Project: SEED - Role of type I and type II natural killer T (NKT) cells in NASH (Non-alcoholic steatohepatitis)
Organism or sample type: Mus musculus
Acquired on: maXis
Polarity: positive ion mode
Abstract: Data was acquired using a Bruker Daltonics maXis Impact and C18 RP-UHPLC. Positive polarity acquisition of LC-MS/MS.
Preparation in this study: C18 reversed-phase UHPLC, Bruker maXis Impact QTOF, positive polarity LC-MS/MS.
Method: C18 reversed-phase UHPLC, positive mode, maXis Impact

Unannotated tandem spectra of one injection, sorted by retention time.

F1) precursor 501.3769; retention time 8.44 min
372.220; 10
373.217; 2
463.324; 6
499.342; 100
501.375; 30

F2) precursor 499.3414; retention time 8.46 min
372.216; 11
373.218; 2
463.325; 2
481.330; 4
484.316; 2
497.360; 3
499.341; 100

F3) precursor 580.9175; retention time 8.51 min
117.092; 100
175.134; 65
233.171; 51
371.245; 37
389.251; 41

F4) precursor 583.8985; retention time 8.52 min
117.093; 5
133.087; 4
175.134; 4
177.110; 3
233.178; 3
321.222; 3
389.257; 3
558.026; 5
580.841; 3
583.897; 100

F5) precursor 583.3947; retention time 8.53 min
89.061; 4
117.091; 6
561.282; 3
580.854; 3
581.358; 5
583.396; 100

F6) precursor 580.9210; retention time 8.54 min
117.092; 85
175.134; 100
309.275; 66

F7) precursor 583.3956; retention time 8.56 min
89.060; 4
175.137; 4
511.311; 5
529.321; 9
530.324; 4
580.373; 4
581.360; 4
583.396; 100

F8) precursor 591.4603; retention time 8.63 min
128.954; 3
293.213; 14
321.243; 9
533.258; 36
534.260; 12
589.429; 7
591.461; 100

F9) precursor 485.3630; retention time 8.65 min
483.355; 4
485.361; 100

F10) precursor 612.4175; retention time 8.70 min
117.089; 4
157.102; 2
175.132; 2
233.176; 3
255.159; 3
539.246; 2
540.241; 2
550.256; 2
609.273; 3
609.382; 2
610.276; 3
612.418; 100

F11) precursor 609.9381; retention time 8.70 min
117.091; 100
175.133; 65
233.178; 40
550.260; 39

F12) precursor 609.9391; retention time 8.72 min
117.092; 100
175.134; 41
233.180; 24
255.159; 20
291.215; 20
371.240; 18
545.374; 21
550.254; 23

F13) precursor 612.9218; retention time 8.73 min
117.093; 4
429.277; 2
612.919; 100

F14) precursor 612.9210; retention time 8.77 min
117.090; 4
175.133; 6
389.249; 3
539.244; 5
563.368; 3
611.403; 6
612.920; 100

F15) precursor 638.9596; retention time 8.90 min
117.091; 86
175.134; 100
234.179; 30
306.279; 37

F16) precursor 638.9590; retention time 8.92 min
117.091; 87
175.132; 100
186.124; 38
233.174; 44
371.249; 28
389.250; 29
447.293; 32

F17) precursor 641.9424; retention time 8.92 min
117.091; 4
175.131; 5
233.174; 2
313.195; 3
371.243; 3
429.283; 2
641.940; 100

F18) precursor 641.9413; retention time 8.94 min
117.093; 9
175.133; 6
233.178; 3
291.217; 2
447.288; 3
641.941; 100

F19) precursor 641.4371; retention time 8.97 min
117.093; 6
175.133; 2
186.121; 2
341.207; 3
389.251; 2
621.417; 4
641.438; 100

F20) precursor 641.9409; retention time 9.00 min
117.092; 9
389.251; 4
447.285; 4
621.416; 4
640.374; 6
640.433; 14
641.939; 100

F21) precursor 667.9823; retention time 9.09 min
117.089; 67
175.134; 100
233.175; 53

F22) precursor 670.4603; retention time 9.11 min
81.033; 1
99.079; 2
117.091; 4
175.134; 5
215.145; 2
233.173; 2
313.195; 2
389.255; 2
670.460; 100

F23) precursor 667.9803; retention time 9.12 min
117.091; 100
175.135; 22
186.127; 15
233.177; 41
371.239; 14

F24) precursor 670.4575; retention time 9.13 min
81.033; 2
117.092; 8
175.133; 4
186.126; 2
233.174; 4
291.215; 2
313.199; 2
429.285; 2
447.279; 1
505.329; 2
663.156; 1
670.461; 100

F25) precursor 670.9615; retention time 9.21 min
117.090; 8
175.132; 6
186.128; 4
669.456; 45
670.961; 100

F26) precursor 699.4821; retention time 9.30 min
117.093; 6
175.133; 6
233.176; 5
291.220; 2
311.298; 3
313.204; 3
699.482; 100

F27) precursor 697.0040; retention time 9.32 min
117.092; 100
157.124; 13
175.133; 61
186.125; 16
233.174; 36
311.300; 13
313.195; 17
389.247; 15
429.278; 13
487.331; 14
505.334; 15

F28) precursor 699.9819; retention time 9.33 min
81.034; 2
117.092; 8
175.134; 9
186.130; 1
215.139; 2
233.177; 3
355.070; 2
389.247; 2
447.294; 1
677.450; 1
697.414; 1
698.465; 3
699.982; 100

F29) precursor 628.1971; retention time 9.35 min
73.049; 8
149.046; 7
207.032; 5
223.064; 55
224.067; 13
225.044; 22
226.045; 4
267.000; 8
281.052; 10
282.052; 4
285.010; 36
286.011; 8
287.007; 5
297.083; 8
299.063; 49
300.064; 14
301.060; 6
355.072; 100
356.072; 33
357.069; 14
359.030; 20
360.032; 6
361.026; 5
371.103; 21
372.103; 9
373.090; 7
429.088; 7
430.090; 4

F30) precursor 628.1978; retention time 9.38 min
73.049; 12
91.059; 5
149.046; 8
167.056; 7
207.032; 6
223.064; 53
224.064; 11
225.043; 27
226.044; 6
267.000; 10
281.052; 15
285.011; 41
286.010; 7
297.083; 8
299.062; 54
300.063; 16
301.060; 7
341.021; 7
355.071; 100
356.072; 33
357.069; 16
359.030; 29
360.031; 9
361.028; 5
371.102; 22
372.103; 8
373.092; 7
429.091; 11
